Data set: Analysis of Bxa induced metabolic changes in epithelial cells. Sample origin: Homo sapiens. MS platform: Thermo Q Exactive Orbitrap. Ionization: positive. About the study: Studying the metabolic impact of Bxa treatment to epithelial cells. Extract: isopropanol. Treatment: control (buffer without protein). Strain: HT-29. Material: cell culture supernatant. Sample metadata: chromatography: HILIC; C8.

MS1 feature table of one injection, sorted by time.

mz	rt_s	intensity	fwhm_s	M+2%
325.113	281	2.6e4	4	-
130.159	281	1.7e5	3	-
181.038	281	9.6e4	3	-
288.280	281	7.7e4	9	-
276.075	281	6.9e4	9	-
688.521	281	2.5e4	18	-
344.353	281	2.0e4	10	-
186.222	282	5.2e4	11	-
260.165	282	4.6e4	13	-
374.327	282	3.5e4	11	-
302.269	282	2.2e4	9	-
239.149	282	1.9e5	7	-
286.274	282	1.1e5	11	-
225.160	282	4.6e4	12	-
256.176	282	3.6e4	9	-
198.097	282	1.3e5	2	-
272.295	283	8.3e4	8	-
72.072	283	2.3e4	13	-
377.146	283	1.9e5	9	-
309.138	283	3.5e4	5	-
304.285	283	2.8e4	7	-
284.331	283	2.5e4	11	-
258.279	283	2.4e4	10	-
203.931	283	2.3e4	3	-
151.058	283	3.4e4	8	-
198.185	284	2.0e5	3	-
280.191	284	3.9e4	9	-
145.049	285	7.4e4	2	-
251.047	285	2.0e4	3	-
211.108	287	5.8e4	7	-
203.081	287	1.1e5	2	-
288.281	287	3.3e4	2	-
360.348	288	2.5e4	13	-
196.170	288	1.5e5	9	-
130.050	288	6.9e4	16	-
332.316	288	6.3e4	13	-
220.118	288	3.3e4	11	-
367.238	289	1.4e5	2	-
378.161	289	1.3e5	7	-
199.101	289	1.3e5	11	-
